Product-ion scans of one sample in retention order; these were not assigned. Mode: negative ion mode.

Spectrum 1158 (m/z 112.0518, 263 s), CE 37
{"mzs": [58.7735,63.8514,69.9706,75.4752,79.9613,112.0520],
 "intensities": [0.13,0.10,0.11,0.10,0.10,1.00]}

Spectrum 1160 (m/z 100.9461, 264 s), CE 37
{"mzs": [84.9513,100.9462],
 "intensities": [0.05,1.00]}

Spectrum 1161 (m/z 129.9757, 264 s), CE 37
{"mzs": [61.9883,78.9482,79.0097,124.8779],
 "intensities": [1.00,0.03,0.02,0.02]}

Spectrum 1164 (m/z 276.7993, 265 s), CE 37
{"mzs": [126.9052,276.7996],
 "intensities": [1.00,0.87]}

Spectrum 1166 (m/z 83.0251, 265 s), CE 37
{"mzs": [70.2567,72.4965,78.5204,83.0253],
 "intensities": [0.07,0.09,0.08,1.00]}

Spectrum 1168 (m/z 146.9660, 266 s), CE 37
{"mzs": [61.9883,68.8555,70.8871,73.0167],
 "intensities": [1.00,0.03,0.03,0.04]}

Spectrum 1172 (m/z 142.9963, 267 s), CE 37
{"mzs": [56.1642,61.3432,69.6265,72.1252,72.1288,75.0088,83.1733,96.6895,97.1952,102.2975],
 "intensities": [0.11,0.12,0.11,0.26,0.15,1.00,0.12,0.12,0.12,0.12]}

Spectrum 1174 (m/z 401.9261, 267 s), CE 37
{"mzs": [61.9883,101.9237,119.9618,129.9759,145.8616,357.2602,379.0686],
 "intensities": [0.82,0.08,0.09,1.00,0.07,0.06,0.08]}

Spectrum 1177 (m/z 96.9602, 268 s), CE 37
{"mzs": [54.8143,57.2830,63.0541,68.8539,72.4009,73.1776,79.9575,80.2006,96.9601],
 "intensities": [0.05,0.05,0.04,0.05,0.08,0.04,0.05,0.05,1.00]}

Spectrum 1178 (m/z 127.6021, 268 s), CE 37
{"mzs": [53.6624,58.3783,67.9090,71.6069,84.7614,102.7062],
 "intensities": [0.99,1.00,0.91,0.87,0.98,0.85]}

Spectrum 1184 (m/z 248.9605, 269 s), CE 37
{"mzs": [59.9661,88.0835,98.9491,112.9857,126.9049],
 "intensities": [0.02,0.02,1.00,0.82,0.11]}

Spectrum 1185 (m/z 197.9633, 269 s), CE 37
{"mzs": [61.9882,68.2740,72.4297,73.8568,76.4518,96.1773,126.5838,129.9760,161.0715],
 "intensities": [1.00,0.05,0.09,0.05,0.05,0.05,0.05,0.11,0.05]}

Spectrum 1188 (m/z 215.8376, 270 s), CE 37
{"mzs": [123.9223,126.9052,155.1863,215.8380],
 "intensities": [0.01,0.41,0.01,1.00]}

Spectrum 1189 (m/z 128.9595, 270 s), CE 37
{"mzs": [50.7780,70.7671,71.1602,71.5650,72.6071,73.3307,86.3727,120.2047],
 "intensities": [0.81,0.67,0.65,0.69,1.00,0.82,0.71,0.67]}

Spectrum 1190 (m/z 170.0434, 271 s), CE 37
{"mzs": [54.4257,56.0030,64.6131,69.1578,79.0007,88.4919,102.0559],
 "intensities": [0.04,0.04,0.04,0.04,0.05,0.05,1.00]}

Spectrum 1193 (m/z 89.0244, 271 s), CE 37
{"mzs": [61.2498,65.6118,66.1629,71.5797,71.5834,85.7811,89.0246],
 "intensities": [0.30,0.33,0.36,0.80,1.00,0.34,0.68]}

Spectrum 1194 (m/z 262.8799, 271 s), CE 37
{"mzs": [62.0245,88.9564,126.9051,194.8927],
 "intensities": [0.06,0.05,1.00,0.13]}

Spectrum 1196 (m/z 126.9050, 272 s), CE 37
{"mzs": [126.9051],
 "intensities": [1.00]}

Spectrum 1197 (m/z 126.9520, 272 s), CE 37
{"mzs": [126.9051],
 "intensities": [1.00]}

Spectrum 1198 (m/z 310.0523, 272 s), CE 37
{"mzs": [64.0054,102.0561,174.0775,268.2416],
 "intensities": [0.23,1.00,0.33,0.23]}

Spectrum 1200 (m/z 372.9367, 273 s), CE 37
{"mzs": [62.0065,70.9713,70.9750,126.9051,314.7704],
 "intensities": [0.05,0.09,0.37,1.00,0.06]}

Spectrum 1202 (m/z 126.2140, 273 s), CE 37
{"mzs": [63.4876,75.4818,126.2133],
 "intensities": [0.41,0.45,1.00]}

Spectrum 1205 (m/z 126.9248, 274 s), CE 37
{"mzs": [126.9053,127.0492],
 "intensities": [1.00,0.01]}

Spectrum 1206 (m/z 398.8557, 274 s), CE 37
{"mzs": [61.0181,65.9430,112.9859,126.9052,194.8927,212.8476,282.7700,297.3273],
 "intensities": [0.07,0.06,0.07,1.00,0.72,0.07,0.08,0.07]}

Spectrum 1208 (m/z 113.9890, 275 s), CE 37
{"mzs": [72.8585],
 "intensities": [1.00]}

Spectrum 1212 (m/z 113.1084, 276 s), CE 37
{"mzs": [51.6389,56.8267,59.6544,64.1324,68.9958,72.6593,74.4594,84.9907],
 "intensities": [0.08,0.08,0.09,0.09,1.00,0.13,0.09,0.20]}

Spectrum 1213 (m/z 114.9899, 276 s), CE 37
{"mzs": [67.1788,71.8598,81.7929,82.0432,89.9060],
 "intensities": [0.25,1.00,0.22,0.24,0.26]}

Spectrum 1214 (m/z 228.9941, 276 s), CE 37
{"mzs": [65.8269,71.0781,111.1389,113.2614,155.7991,189.4073],
 "intensities": [0.84,1.00,0.94,0.97,0.83,0.94]}

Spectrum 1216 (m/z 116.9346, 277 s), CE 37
{"mzs": [73.0295,116.9350],
 "intensities": [0.15,1.00]}

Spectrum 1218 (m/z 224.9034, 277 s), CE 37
{"mzs": [55.3927,57.6652,67.7931,73.4839,95.9124,126.9051],
 "intensities": [0.04,0.04,0.04,0.04,0.04,1.00]}

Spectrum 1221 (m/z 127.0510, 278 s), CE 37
{"mzs": [126.9050,127.0480],
 "intensities": [1.00,0.01]}

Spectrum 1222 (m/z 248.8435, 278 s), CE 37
{"mzs": [98.9491,112.9857,126.9053,248.8430],
 "intensities": [1.00,0.81,0.15,0.17]}

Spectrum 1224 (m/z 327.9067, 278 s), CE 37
{"mzs": [70.6245,70.6287,126.9051],
 "intensities": [0.02,0.06,1.00]}

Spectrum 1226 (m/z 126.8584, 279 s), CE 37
{"mzs": [126.9052,127.0489],
 "intensities": [1.00,0.01]}

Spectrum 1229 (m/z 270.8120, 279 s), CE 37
{"mzs": [62.4305,65.7591,69.4751,79.3122,126.9052,138.2748,157.4608,173.1685,184.4177,188.5548,251.7478],
 "intensities": [0.04,0.03,0.04,0.04,1.00,0.04,0.04,0.04,0.04,0.04,0.04]}

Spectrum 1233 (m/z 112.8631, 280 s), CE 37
{"mzs": [68.9957,84.9908],
 "intensities": [1.00,0.18]}

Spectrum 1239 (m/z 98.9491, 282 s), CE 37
{"mzs": [82.9542,98.9491],
 "intensities": [0.05,1.00]}

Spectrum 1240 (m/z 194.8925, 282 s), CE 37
{"mzs": [126.9052,194.8930],
 "intensities": [1.00,0.03]}

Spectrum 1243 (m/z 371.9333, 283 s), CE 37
{"mzs": [126.9052],
 "intensities": [1.00]}

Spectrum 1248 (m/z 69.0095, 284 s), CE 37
{"mzs": [68.4348,69.0095],
 "intensities": [0.17,1.00]}

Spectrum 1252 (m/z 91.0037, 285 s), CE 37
{"mzs": [53.6738,73.0772,77.7798],
 "intensities": [0.68,1.00,0.61]}

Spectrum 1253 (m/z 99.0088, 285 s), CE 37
{"mzs": [82.9542],
 "intensities": [1.00]}

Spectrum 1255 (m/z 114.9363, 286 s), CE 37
{"mzs": [71.9665,71.9701,103.0492,114.9364],
 "intensities": [0.05,0.07,0.03,1.00]}

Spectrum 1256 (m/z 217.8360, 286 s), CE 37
{"mzs": [107.9736,126.9050,175.9305,217.8363],
 "intensities": [0.04,0.42,0.04,1.00]}

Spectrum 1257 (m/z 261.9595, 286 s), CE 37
{"mzs": [71.2250,83.2873,126.9051,187.4498,237.0271,248.4610],
 "intensities": [0.06,0.07,1.00,0.06,0.08,0.06]}

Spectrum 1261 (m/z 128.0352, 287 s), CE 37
{"mzs": [53.3112,56.3167,72.1611,86.4029,89.0019,95.0698,128.0354],
 "intensities": [0.59,0.55,0.58,0.62,0.59,0.55,1.00]}

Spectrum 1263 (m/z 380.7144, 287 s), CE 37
{"mzs": [126.9052,380.7148],
 "intensities": [1.00,0.14]}

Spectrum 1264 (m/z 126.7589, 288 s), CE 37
{"mzs": [126.9050,127.0494],
 "intensities": [1.00,0.01]}

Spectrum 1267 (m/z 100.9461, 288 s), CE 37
{"mzs": [84.9513,100.9462],
 "intensities": [0.04,1.00]}

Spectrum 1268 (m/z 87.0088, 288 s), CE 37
{"mzs": [50.6913,62.2140,72.7222,72.7259,73.7133,75.7888,82.6939],
 "intensities": [0.72,0.81,0.76,1.00,0.78,0.84,0.77]}

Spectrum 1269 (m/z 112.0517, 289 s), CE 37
{"mzs": [54.4247,78.4412,80.3161,99.2100,112.0519],
 "intensities": [0.12,0.15,0.14,0.14,1.00]}

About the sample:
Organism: Mus musculus
MS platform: Thermo Q Exactive Plus Orbitrap
Preparation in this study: Hepatocytes extracted on dry ice with 80:20 methanol:water, dried, reconstituted in acetonitrile:methanol:water; mixed mode HILICpak VT50 2D column, Q Exactive Plus, negative ESI, full MS 65-975 m/z.
Genotype: wild type
Time: 60 min after glutamine
Material: primary hepatocytes
Treatment: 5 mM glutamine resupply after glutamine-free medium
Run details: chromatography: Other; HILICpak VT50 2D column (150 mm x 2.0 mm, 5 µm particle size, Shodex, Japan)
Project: GLS2KO vs WT mouse hepatocytes
